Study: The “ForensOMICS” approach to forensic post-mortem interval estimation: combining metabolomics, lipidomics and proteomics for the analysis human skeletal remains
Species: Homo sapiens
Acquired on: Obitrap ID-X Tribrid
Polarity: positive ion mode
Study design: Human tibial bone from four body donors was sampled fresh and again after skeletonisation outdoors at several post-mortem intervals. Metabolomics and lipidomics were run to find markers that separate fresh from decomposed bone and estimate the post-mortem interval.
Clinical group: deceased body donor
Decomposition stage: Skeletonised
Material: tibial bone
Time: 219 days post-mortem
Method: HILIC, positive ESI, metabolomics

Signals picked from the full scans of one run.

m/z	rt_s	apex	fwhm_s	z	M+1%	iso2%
175.1475	111	1.9e5	4	-	-	-
673.4920	111	1.8e5	6	-	-	-
101.0592	111	1.8e5	5	-	-	-
235.1530	111	1.7e5	5	-	-	-
250.1767	111	1.4e5	4	-	-	-
103.9550	111	7.3e4	10	-	-	-
193.1579	111	1.6e5	4	-	-	-
465.4040	111	1.3e5	5	-	-	-
105.4145	111	1.2e5	6	-	-	-
105.4124	111	1.2e5	6	-	-	-
270.1841	111	1.1e5	4	-	-	-
607.4560	112	2.1e5	7	-	-	-
804.6016	112	2.0e5	6	-	-	-
664.4604	112	1.5e5	7	-	-	-
541.9192	112	1.3e5	3	-	-	-
110.3063	112	1.0e5	7	-	-	-
115.1961	112	9.7e4	7	-	-	-
126.3485	112	7.1e4	4	-	-	-
102.2997	112	6.6e4	7	-	-	-
519.8896	112	2.3e5	3	-	-	-
776.5704	112	1.8e5	7	-	-	-
110.3043	112	1.4e5	5	-	-	-
673.9946	112	1.4e5	4	-	-	-
211.1684	112	1.2e5	4	-	-	-
102.2980	112	7.3e4	7	-	-	-
131.8518	113	1.0e5	3	-	-	-
131.8503	113	7.1e4	5	-	-	-
448.3361	114	1.1e5	4	-	-	-
244.1684	117	1.9e5	5	-	-	-
153.8653	117	1.7e5	4	-	-	-
267.1561	118	2.3e5	5	-	-	-
286.1790	118	1.7e5	5	-	-	-
227.1633	119	2.3e5	4	-	-	-
665.7941	119	1.7e5	4	-	-	-
170.3718	120	1.9e5	4	-	-	-
643.9635	120	1.6e5	3	-	-	-
170.3759	121	2.2e5	3	-	-	-
176.0046	121	1.6e5	3	-	-	-
181.5038	122	1.9e5	4	-	-	-
181.3826	122	1.9e5	3	-	-	-
